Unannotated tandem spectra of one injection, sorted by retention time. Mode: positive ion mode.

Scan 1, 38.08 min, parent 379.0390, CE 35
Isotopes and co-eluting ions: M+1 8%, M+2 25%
310.040 : 39; 310.985 : 100

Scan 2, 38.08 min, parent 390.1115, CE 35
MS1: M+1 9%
163.947 : 13; 164.845 : 25;
255.161 : 12; 276.297 : 14;
298.172 : 13; 308.067 : 100;
317.937 : 15; 319.363 : 12;
322.080 : 47; 344.216 : 15;
346.230 : 13; 354.324 : 15;
360.082 : 25; 361.345 : 14;
362.293 : 12; 367.053 : 13;
371.303 : 19; 372.334 : 62;
373.785 : 12; 374.800 : 22;
375.843 : 20; 380.731 : 23

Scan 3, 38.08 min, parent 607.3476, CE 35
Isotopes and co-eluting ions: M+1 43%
195.231 : 4; 267.259 : 8;
269.114 : 7; 285.179 : 3;
303.246 : 3; 321.208 : 4;
339.312 : 8; 363.191 : 7;
377.195 : 5; 395.237 : 100;
396.314 : 17; 445.368 : 2;
463.253 : 11; 479.245 : 3;
487.466 : 2; 511.325 : 3;
529.247 : 7; 533.306 : 3;
553.345 : 8; 571.290 : 14;
575.358 : 3; 589.337 : 24

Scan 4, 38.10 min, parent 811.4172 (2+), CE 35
308.251 : 3; 666.089 : 10;
667.011 : 4; 679.886 : 26;
680.533 : 27; 722.746 : 12;
727.713 : 4; 736.576 : 100;
737.529 : 18; 788.147 : 20;
788.978 : 3; 793.101 : 7;
794.089 : 6; 801.781 : 5;
994.579 : 3; 1065.457 : 7;
1066.573 : 4; 1164.563 : 13;
1165.589 : 10; 1166.537 : 4;
1221.586 : 6; 1222.635 : 3

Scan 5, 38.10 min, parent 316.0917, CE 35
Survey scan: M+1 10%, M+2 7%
134.004 : 9; 144.948 : 5;
146.951 : 6; 150.969 : 9;
176.185 : 5; 200.139 : 8;
227.214 : 8; 246.226 : 9;
257.950 : 6; 260.918 : 100;
272.076 : 11; 273.122 : 54;
274.843 : 12; 279.057 : 27;
280.277 : 9; 283.332 : 6;
287.227 : 5; 288.239 : 20;
292.705 : 8; 293.759 : 7;
297.361 : 22; 298.162 : 37

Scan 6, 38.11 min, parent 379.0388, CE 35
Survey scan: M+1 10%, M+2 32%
310.147 : 49; 311.022 : 100

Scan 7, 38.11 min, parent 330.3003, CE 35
281.876 : 3; 286.069 : 2;
312.277 : 100

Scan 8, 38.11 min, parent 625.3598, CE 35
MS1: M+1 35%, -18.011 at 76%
195.096 : 4; 381.262 : 15;
382.267 : 2; 395.294 : 13;
396.269 : 3; 397.393 : 3;
413.221 : 58; 414.270 : 4;
415.284 : 16; 448.192 : 5;
463.261 : 3; 589.472 : 3;
593.181 : 14; 594.081 : 2;
607.309 : 100; 608.306 : 25

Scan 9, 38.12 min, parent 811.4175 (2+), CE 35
665.810 : 6; 666.532 : 8;
680.104 : 48; 681.054 : 7;
722.684 : 9; 723.522 : 3;
727.680 : 4; 728.624 : 3;
736.646 : 100; 737.503 : 14;
788.105 : 19; 789.045 : 5;
793.104 : 8; 794.091 : 5;
801.745 : 6; 994.498 : 3;
1065.555 : 4; 1066.501 : 5;
1164.593 : 14; 1165.515 : 9;
1221.596 : 5; 1222.649 : 5

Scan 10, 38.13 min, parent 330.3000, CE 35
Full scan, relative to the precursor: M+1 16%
294.308 : 30; 312.219 : 100

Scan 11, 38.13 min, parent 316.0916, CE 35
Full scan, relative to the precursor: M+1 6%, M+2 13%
173.034 : 8; 185.142 : 20;
205.994 : 8; 207.073 : 11;
217.218 : 10; 218.995 : 9;
245.311 : 9; 250.169 : 7;
256.141 : 12; 258.210 : 28;
260.894 : 100; 273.029 : 41;
275.077 : 18; 277.071 : 7;
279.068 : 7; 287.224 : 35;
288.068 : 29; 298.112 : 8;
301.310 : 9; 302.686 : 10;
307.269 : 9; 308.087 : 11

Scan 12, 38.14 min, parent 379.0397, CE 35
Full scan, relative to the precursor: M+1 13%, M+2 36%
310.125 : 43; 311.031 : 100

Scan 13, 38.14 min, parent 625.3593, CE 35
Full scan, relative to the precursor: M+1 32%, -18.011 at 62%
195.105 : 4; 321.271 : 2;
363.239 : 4; 381.310 : 11;
382.173 : 2; 395.228 : 16;
396.326 : 3; 397.318 : 3;
411.180 : 3; 413.206 : 74;
414.250 : 5; 415.251 : 17;
448.215 : 5; 450.368 : 6;
463.363 : 2; 464.160 : 2;
589.340 : 2; 593.228 : 10;
607.290 : 100; 608.426 : 23

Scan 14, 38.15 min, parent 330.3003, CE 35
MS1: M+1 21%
256.309 : 3; 288.781 : 4;
300.124 : 3; 312.208 : 100

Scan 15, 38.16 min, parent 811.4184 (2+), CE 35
665.822 : 7; 666.582 : 7;
680.084 : 56; 680.971 : 10;
722.602 : 13; 723.599 : 4;
727.642 : 5; 736.625 : 100;
737.459 : 19; 788.112 : 17;
789.021 : 6; 792.888 : 4;
793.596 : 8; 801.831 : 9;
994.419 : 4; 1065.423 : 8;
1066.460 : 3; 1164.532 : 17;
1165.532 : 9; 1166.550 : 4;
1221.567 : 6; 1222.526 : 4

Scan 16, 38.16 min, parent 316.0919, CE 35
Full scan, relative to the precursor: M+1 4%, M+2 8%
119.151 : 33; 144.923 : 22;
157.044 : 26; 177.147 : 23;
249.146 : 22; 254.045 : 25;
255.284 : 28; 258.739 : 22;
261.028 : 90; 264.992 : 36;
271.130 : 41; 273.043 : 56;
273.727 : 22; 274.980 : 85;
276.331 : 27; 288.104 : 64;
292.849 : 67; 297.284 : 57;
298.211 : 100; 300.146 : 25;
301.075 : 24; 301.976 : 26

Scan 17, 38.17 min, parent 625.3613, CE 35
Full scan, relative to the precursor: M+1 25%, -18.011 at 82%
195.061 : 3; 381.201 : 20;
382.269 : 3; 395.296 : 18;
396.269 : 2; 413.197 : 64;
414.324 : 5; 415.298 : 14;
448.232 : 6; 450.295 : 3;
463.390 : 3; 593.358 : 15;
594.181 : 4; 607.243 : 100;
608.346 : 21

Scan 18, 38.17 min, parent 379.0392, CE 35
309.966 : 31; 310.952 : 100

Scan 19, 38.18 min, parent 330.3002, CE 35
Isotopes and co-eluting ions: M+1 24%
300.295 : 2; 312.306 : 100

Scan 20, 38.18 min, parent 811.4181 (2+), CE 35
665.853 : 8; 666.479 : 8;
680.075 : 52; 681.063 : 7;
722.369 : 8; 722.988 : 5;
723.604 : 4; 727.742 : 6;
736.590 : 100; 737.507 : 21;
787.859 : 12; 788.634 : 10;
792.751 : 4; 793.414 : 4;
794.065 : 5; 801.993 : 7;
994.464 : 4; 1065.496 : 8;
1066.558 : 4; 1164.534 : 15;
1165.571 : 10; 1221.598 : 8

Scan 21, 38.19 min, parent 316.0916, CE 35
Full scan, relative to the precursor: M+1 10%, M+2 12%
121.116 : 10; 133.072 : 10;
203.052 : 13; 204.151 : 20;
213.147 : 10; 226.052 : 11;
245.271 : 12; 249.869 : 12;
259.977 : 35; 261.045 : 100;
263.073 : 23; 272.827 : 50;
275.125 : 38; 287.014 : 15;
288.069 : 60; 289.001 : 11;
292.778 : 13; 298.164 : 18;
299.083 : 12; 300.770 : 18;
301.899 : 26; 302.908 : 23

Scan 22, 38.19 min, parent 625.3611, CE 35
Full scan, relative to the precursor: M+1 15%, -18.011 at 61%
195.167 : 3; 369.068 : 2;
381.265 : 16; 395.258 : 16;
396.385 : 3; 413.190 : 59;
414.163 : 6; 415.215 : 12;
448.222 : 4; 450.158 : 5;
589.396 : 2; 593.391 : 10;
594.477 : 2; 607.263 : 100;
608.341 : 17; 609.249 : 2

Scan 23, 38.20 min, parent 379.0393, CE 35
309.985 : 30; 310.978 : 100

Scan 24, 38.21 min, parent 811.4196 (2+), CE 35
308.259 : 2; 456.257 : 2;
666.056 : 11; 679.879 : 28;
680.629 : 27; 722.635 : 13;
727.730 : 4; 736.610 : 100;
737.556 : 15; 787.886 : 11;
788.616 : 10; 792.750 : 3;
793.566 : 7; 801.694 : 7;
994.482 : 4; 1065.494 : 7;
1066.609 : 4; 1164.561 : 16;
1165.612 : 9; 1166.698 : 3;
1221.527 : 6; 1222.571 : 4

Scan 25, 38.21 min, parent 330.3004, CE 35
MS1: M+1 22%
286.203 : 2; 294.357 : 34;
312.204 : 100

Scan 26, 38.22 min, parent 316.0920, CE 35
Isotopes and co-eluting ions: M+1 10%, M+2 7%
133.173 : 13; 151.108 : 23;
189.108 : 12; 217.136 : 14;
224.900 : 12; 239.037 : 8;
250.053 : 47; 255.233 : 20;
259.832 : 7; 261.026 : 100;
266.153 : 12; 270.309 : 15;
273.227 : 39; 274.792 : 11;
279.150 : 14; 280.208 : 25;
283.782 : 11; 286.891 : 12;
287.881 : 68; 297.352 : 31;
298.029 : 46; 309.018 : 12

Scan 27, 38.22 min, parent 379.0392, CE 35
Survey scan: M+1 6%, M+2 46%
310.139 : 45; 311.135 : 100

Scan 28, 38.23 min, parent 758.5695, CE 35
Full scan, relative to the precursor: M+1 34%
260.945 : 4; 280.929 : 6;
395.080 : 7; 411.001 : 5;
412.967 : 6; 426.949 : 11;
428.878 : 12; 441.932 : 22;
443.095 : 15; 443.974 : 27;
478.233 : 8; 496.425 : 7;
502.383 : 20; 516.104 : 46;
517.184 : 33; 518.140 : 100;
586.472 : 5; 596.507 : 6;
620.062 : 4; 634.803 : 4;
726.313 : 8; 740.060 : 33

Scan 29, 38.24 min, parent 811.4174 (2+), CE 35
665.808 : 6; 666.508 : 7;
680.132 : 46; 681.018 : 8;
722.602 : 13; 727.630 : 4;
728.371 : 3; 736.617 : 100;
737.574 : 15; 788.156 : 17;
789.014 : 4; 792.834 : 2;
793.647 : 8; 801.741 : 6;
994.425 : 4; 1065.515 : 7;
1066.489 : 4; 1164.543 : 14;
1165.591 : 9; 1166.642 : 3;
1221.558 : 6; 1222.639 : 4

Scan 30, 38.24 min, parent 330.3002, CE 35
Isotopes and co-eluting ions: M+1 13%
286.160 : 3; 289.181 : 2;
312.316 : 100

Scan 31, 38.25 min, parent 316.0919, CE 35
152.047 : 15; 187.174 : 20;
192.094 : 14; 222.104 : 12;
228.140 : 12; 246.064 : 12;
250.186 : 23; 259.012 : 19;
260.957 : 100; 270.022 : 24;
271.922 : 17; 273.065 : 36;
274.911 : 30; 280.074 : 15;
285.968 : 12; 287.942 : 12;
288.782 : 11; 292.181 : 15;
293.900 : 11; 297.338 : 35;
298.299 : 20; 308.245 : 15

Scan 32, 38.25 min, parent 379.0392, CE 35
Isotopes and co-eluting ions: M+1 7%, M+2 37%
309.972 : 33; 311.026 : 100

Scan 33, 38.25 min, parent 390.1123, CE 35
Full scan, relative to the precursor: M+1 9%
164.189 : 22; 165.168 : 25;
251.742 : 10; 278.956 : 12;
304.370 : 8; 307.935 : 79;
321.940 : 31; 324.762 : 10;
334.996 : 18; 337.399 : 18;
344.141 : 14; 348.336 : 26;
358.109 : 27; 361.157 : 19;
361.828 : 13; 369.378 : 25;
371.069 : 9; 372.069 : 100;
374.958 : 33; 380.424 : 34;
381.908 : 43; 386.887 : 7

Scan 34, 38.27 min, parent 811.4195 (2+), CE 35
456.157 : 3; 665.805 : 8;
666.509 : 8; 680.054 : 50;
681.013 : 10; 722.619 : 13;
727.695 : 4; 736.618 : 100;
737.499 : 22; 788.181 : 19;
789.054 : 4; 793.108 : 6;
794.187 : 7; 801.685 : 6;
994.434 : 4; 1065.462 : 7;
1066.539 : 5; 1164.565 : 15;
1165.577 : 10; 1166.672 : 4;
1221.607 : 6; 1222.585 : 5

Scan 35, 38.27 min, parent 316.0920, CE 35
151.009 : 24; 177.170 : 20;
204.043 : 20; 228.999 : 20;
230.228 : 16; 248.304 : 17;
260.986 : 98; 265.203 : 17;
270.333 : 38; 270.994 : 16;
272.211 : 86; 273.099 : 25;
273.958 : 16; 274.955 : 16;
287.930 : 16; 290.144 : 15;
296.035 : 34; 297.273 : 100;
298.126 : 30; 301.930 : 25;
307.900 : 14; 308.817 : 23

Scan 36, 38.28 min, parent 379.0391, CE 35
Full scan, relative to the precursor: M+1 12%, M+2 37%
309.971 : 30; 310.956 : 100

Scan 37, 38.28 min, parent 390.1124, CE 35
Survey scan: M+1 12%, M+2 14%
136.008 : 7; 165.050 : 7;
203.984 : 9; 209.125 : 9;
278.994 : 10; 282.864 : 10;
302.915 : 9; 308.000 : 100;
317.963 : 9; 320.262 : 9;
321.816 : 28; 326.979 : 11;
329.358 : 10; 346.218 : 20;
349.021 : 15; 358.299 : 18;
367.051 : 12; 371.316 : 35;
372.280 : 28; 374.958 : 10;
375.839 : 13; 381.084 : 18

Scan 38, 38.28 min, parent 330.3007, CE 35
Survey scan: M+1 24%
282.191 : 3; 283.696 : 2;
284.337 : 3; 285.987 : 3;
288.972 : 7; 294.251 : 29;
300.376 : 2; 312.225 : 100

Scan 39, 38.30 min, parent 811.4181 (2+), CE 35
308.281 : 3; 666.091 : 11;
680.101 : 49; 681.109 : 7;
722.637 : 12; 728.049 : 4;
736.608 : 100; 737.562 : 16;
788.160 : 13; 788.896 : 4;
792.666 : 3; 793.400 : 5;
794.067 : 4; 802.047 : 4;
994.451 : 3; 1065.494 : 7;
1066.554 : 4; 1164.520 : 13;
1165.537 : 10; 1166.526 : 3;
1221.587 : 6; 1222.602 : 4

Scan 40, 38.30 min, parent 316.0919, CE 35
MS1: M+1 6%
120.107 : 18; 126.989 : 11;
133.151 : 10; 147.121 : 13;
166.177 : 15; 228.842 : 8;
237.190 : 20; 241.975 : 33;
243.295 : 19; 244.938 : 16;
260.901 : 88; 262.111 : 20;
273.007 : 100; 274.838 : 32;
285.801 : 9; 287.847 : 46;
289.275 : 20; 293.080 : 18;
296.945 : 13; 298.002 : 37;
302.250 : 31; 304.135 : 11

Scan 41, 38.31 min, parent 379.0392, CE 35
310.095 : 44; 311.025 : 100

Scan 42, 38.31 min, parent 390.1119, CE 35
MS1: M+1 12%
137.024 : 7; 164.199 : 9;
165.144 : 17; 204.253 : 8;
250.941 : 10; 291.221 : 9;
298.091 : 16; 304.158 : 7;
307.867 : 100; 321.943 : 9;
329.081 : 7; 330.356 : 10;
341.401 : 7; 343.182 : 9;
345.861 : 8; 348.908 : 27;
358.177 : 7; 364.040 : 7;
368.428 : 10; 372.393 : 36;
380.952 : 30; 387.844 : 7

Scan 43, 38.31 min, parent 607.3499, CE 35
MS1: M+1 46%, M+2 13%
195.178 : 3; 267.092 : 7;
269.236 : 4; 285.213 : 3;
303.208 : 4; 321.151 : 3;
339.296 : 8; 363.237 : 6;
377.271 : 4; 395.167 : 100;
396.303 : 13; 463.298 : 9;
479.406 : 4; 511.399 : 3;
529.387 : 6; 547.339 : 2;
553.316 : 3; 571.271 : 12;
575.230 : 3; 589.420 : 18

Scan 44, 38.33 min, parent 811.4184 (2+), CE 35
538.326 : 2; 666.072 : 10;
666.997 : 3; 680.092 : 43;
681.042 : 10; 722.632 : 12;
723.513 : 3; 727.298 : 2;
728.041 : 5; 736.579 : 100;
737.512 : 19; 788.125 : 15;
788.951 : 4; 792.653 : 3;
793.649 : 9; 801.696 : 5;
994.447 : 3; 1065.460 : 6;
1066.511 : 4; 1164.536 : 13;
1165.547 : 9; 1221.661 : 7

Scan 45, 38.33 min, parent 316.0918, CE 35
136.107 : 18; 150.979 : 24;
156.199 : 17; 201.245 : 21;
207.084 : 36; 229.224 : 18;
245.151 : 27; 251.811 : 17;
261.020 : 100; 265.810 : 20;
271.199 : 37; 272.323 : 28;
273.035 : 94; 277.920 : 13;
279.160 : 58; 280.211 : 51;
290.146 : 17; 290.887 : 19;
292.925 : 14; 297.087 : 33;
297.990 : 26; 308.158 : 29

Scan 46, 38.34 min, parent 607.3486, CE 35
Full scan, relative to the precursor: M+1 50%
195.161 : 3; 267.245 : 8;
269.263 : 5; 285.229 : 4;
303.284 : 4; 321.136 : 4;
339.245 : 9; 363.267 : 4;
377.266 : 4; 395.223 : 100;
396.318 : 15; 445.409 : 3;
463.364 : 11; 479.297 : 3;
529.317 : 5; 533.357 : 3;
547.387 : 3; 553.465 : 5;
571.396 : 14; 575.427 : 4;
588.796 : 3; 589.396 : 16

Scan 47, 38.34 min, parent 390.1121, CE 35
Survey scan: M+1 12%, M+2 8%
132.118 : 5; 164.084 : 6;
164.912 : 6; 178.162 : 8;
235.016 : 5; 291.086 : 7;
300.945 : 12; 307.986 : 100;
322.006 : 42; 344.187 : 7;
345.022 : 12; 348.836 : 14;
353.350 : 6; 354.238 : 7;
357.288 : 5; 367.848 : 7;
371.147 : 23; 372.260 : 31;
374.071 : 5; 375.994 : 27;
381.783 : 6; 386.895 : 8

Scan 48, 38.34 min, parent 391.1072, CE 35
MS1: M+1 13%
149.142 : 18; 164.163 : 14;
165.210 : 48; 262.159 : 16;
299.226 : 15; 306.801 : 14;
308.071 : 15; 309.193 : 36;
322.764 : 27; 333.965 : 19;
341.296 : 43; 346.247 : 17;
348.021 : 22; 355.221 : 16;
358.817 : 43; 366.198 : 27;
368.078 : 38; 372.328 : 34;
373.283 : 100; 374.839 : 52;
376.056 : 23; 387.928 : 26

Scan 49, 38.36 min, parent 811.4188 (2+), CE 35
666.093 : 12; 667.099 : 3;
680.110 : 47; 681.068 : 8;
722.687 : 13; 727.770 : 5;
736.600 : 100; 737.560 : 12;
788.153 : 16; 789.107 : 4;
793.183 : 6; 794.200 : 4;
801.398 : 3; 802.073 : 5;
994.573 : 4; 1065.525 : 6;
1066.569 : 3; 1164.506 : 17;
1165.541 : 9; 1166.572 : 4;
1221.652 : 8; 1222.623 : 4

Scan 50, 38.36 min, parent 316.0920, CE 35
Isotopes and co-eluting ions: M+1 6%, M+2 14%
135.159 : 16; 144.107 : 14;
162.133 : 15; 177.152 : 17;
178.232 : 18; 256.192 : 24;
261.156 : 100; 269.842 : 62;
273.019 : 77; 274.335 : 35;
280.221 : 15; 281.243 : 54;
283.236 : 25; 288.109 : 74;
292.972 : 34; 294.358 : 30;
295.920 : 17; 297.275 : 62;
298.340 : 39; 301.089 : 34;
306.733 : 45; 313.078 : 11

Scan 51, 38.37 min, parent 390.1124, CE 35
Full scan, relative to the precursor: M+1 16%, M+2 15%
135.086 : 11; 164.021 : 18;
165.135 : 15; 308.062 : 100;
319.179 : 17; 321.941 : 11;
333.943 : 11; 343.209 : 21;
344.295 : 10; 347.178 : 18;
348.271 : 10; 349.063 : 12;
353.962 : 11; 358.766 : 26;
360.651 : 10; 362.074 : 9;
367.169 : 17; 370.114 : 10;
371.428 : 18; 372.202 : 50;
375.118 : 17; 382.035 : 15

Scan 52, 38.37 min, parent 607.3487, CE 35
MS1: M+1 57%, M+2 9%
195.203 : 2; 267.187 : 6;
269.062 : 5; 285.285 : 2;
303.218 : 3; 321.216 : 3;
339.188 : 8; 359.216 : 3;
363.190 : 6; 377.274 : 4;
393.170 : 3; 395.232 : 100;
396.270 : 14; 445.317 : 2;
463.319 : 12; 479.308 : 4;
529.373 : 5; 533.346 : 2;
547.286 : 3; 553.463 : 3;
571.419 : 11; 589.393 : 19

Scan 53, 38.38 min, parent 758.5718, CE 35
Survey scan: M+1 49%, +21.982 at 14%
350.003 : 6; 412.654 : 9;
427.178 : 4; 428.037 : 16;
428.994 : 34; 441.987 : 32;
443.005 : 17; 443.906 : 33;
468.876 : 5; 496.431 : 7;
502.307 : 18; 503.140 : 11;
515.920 : 43; 516.956 : 30;
517.965 : 100; 533.099 : 4;
612.009 : 4; 646.057 : 11;
722.647 : 7; 730.444 : 7;
732.521 : 8; 740.123 : 39

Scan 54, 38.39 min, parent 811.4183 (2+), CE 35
665.789 : 10; 666.570 : 13;
680.066 : 78; 681.031 : 17;
722.662 : 19; 728.199 : 5;
736.342 : 99; 737.061 : 100;
738.025 : 8; 766.332 : 5;
788.147 : 29; 789.049 : 8;
792.934 : 9; 793.693 : 12;
801.705 : 10; 994.422 : 6;
1065.378 : 11; 1066.414 : 5;
1164.531 : 28; 1165.590 : 16;
1221.498 : 10; 1222.597 : 8

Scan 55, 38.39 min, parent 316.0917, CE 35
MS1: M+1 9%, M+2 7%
132.924 : 7; 171.044 : 8;
199.176 : 10; 203.188 : 10;
215.133 : 6; 218.245 : 7;
237.035 : 6; 241.302 : 6;
246.197 : 6; 250.187 : 13;
261.061 : 100; 262.069 : 9;
271.888 : 6; 272.977 : 28;
273.949 : 16; 274.851 : 21;
279.167 : 13; 288.006 : 80;
297.129 : 28; 298.175 : 66;
307.089 : 6; 307.718 : 8

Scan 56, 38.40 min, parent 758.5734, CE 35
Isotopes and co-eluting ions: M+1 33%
413.088 : 7; 427.160 : 11;
428.057 : 7; 429.038 : 24;
441.958 : 33; 442.933 : 21;
443.948 : 34; 478.474 : 14;
500.935 : 4; 502.545 : 19;
503.218 : 5; 515.971 : 44;
517.224 : 37; 518.090 : 100;
559.230 : 5; 596.974 : 7;
611.881 : 4; 620.186 : 6;
645.838 : 7; 712.749 : 8;
726.859 : 5; 740.109 : 60

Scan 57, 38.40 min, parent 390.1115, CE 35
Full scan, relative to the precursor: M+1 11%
165.168 : 6; 262.170 : 5;
266.219 : 5; 272.339 : 6;
279.187 : 6; 308.059 : 100;
312.928 : 6; 322.053 : 30;
333.026 : 11; 333.698 : 8;
337.157 : 6; 343.820 : 10;
346.264 : 7; 347.260 : 6;
349.065 : 9; 367.045 : 9;
372.298 : 28; 374.796 : 6;
376.227 : 5; 382.185 : 11;
383.390 : 15; 386.945 : 9

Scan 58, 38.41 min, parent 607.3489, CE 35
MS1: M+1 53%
195.194 : 3; 267.225 : 7;
269.143 : 5; 285.213 : 3;
303.235 : 3; 321.161 : 3;
339.162 : 8; 363.222 : 7;
377.277 : 4; 395.203 : 100;
396.202 : 17; 463.336 : 9;
479.267 : 4; 487.330 : 3;
511.264 : 3; 515.316 : 2;
529.262 : 5; 547.327 : 4;
553.325 : 5; 571.382 : 11;
575.255 : 3; 589.370 : 17

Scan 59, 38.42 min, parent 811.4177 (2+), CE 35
665.797 : 8; 666.527 : 7;
680.084 : 45; 681.056 : 9;
722.668 : 13; 723.561 : 3;
727.706 : 4; 736.568 : 100;
737.488 : 20; 788.154 : 18;
789.001 : 4; 792.801 : 3;
793.624 : 10; 801.714 : 7;
994.506 : 4; 1065.500 : 7;
1066.580 : 4; 1164.613 : 16;
1165.614 : 11; 1166.557 : 4;
1221.591 : 5; 1222.564 : 5

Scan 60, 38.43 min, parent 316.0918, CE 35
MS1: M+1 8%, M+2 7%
109.105 : 9; 174.216 : 10;
181.199 : 10; 188.030 : 7;
197.031 : 10; 199.787 : 7;
211.122 : 8; 227.214 : 8;
232.031 : 8; 239.157 : 7;
244.180 : 21; 260.995 : 100;
263.124 : 11; 268.731 : 21;
273.044 : 30; 274.868 : 41;
279.984 : 9; 286.181 : 58;
291.103 : 14; 292.785 : 7;
296.825 : 38; 298.255 : 79

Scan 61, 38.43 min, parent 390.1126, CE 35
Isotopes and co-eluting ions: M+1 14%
137.104 : 6; 164.154 : 9;
165.196 : 15; 178.150 : 7;
269.161 : 9; 308.082 : 100;
328.990 : 7; 333.049 : 9;
334.205 : 11; 343.149 : 7;
344.207 : 10; 346.275 : 9;
349.031 : 14; 360.148 : 10;
362.261 : 10; 366.963 : 19;
371.298 : 18; 372.253 : 30;
374.070 : 11; 374.964 : 14;
376.086 : 21; 380.810 : 11

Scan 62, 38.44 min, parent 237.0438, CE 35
86.112 : 100; 87.112 : 58;
88.101 : 2; 166.081 : 11

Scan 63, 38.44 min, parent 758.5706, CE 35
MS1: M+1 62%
373.453 : 8; 397.288 : 9;
412.876 : 7; 427.029 : 46;
428.091 : 8; 429.148 : 23;
441.887 : 36; 442.896 : 14;
443.925 : 70; 496.315 : 18;
502.513 : 24; 503.188 : 10;
516.024 : 30; 517.185 : 67;
518.017 : 100; 540.089 : 6;
646.080 : 7; 652.120 : 7;
658.349 : 13; 667.523 : 10;
730.560 : 7; 740.095 : 77

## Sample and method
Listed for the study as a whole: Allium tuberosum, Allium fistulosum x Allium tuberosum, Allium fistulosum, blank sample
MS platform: LTQ-FT (Thermo Fisher Scientific)
Run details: cultivar: Kinumidori; tissue: leaf; organism: Allium tuberosum
Project: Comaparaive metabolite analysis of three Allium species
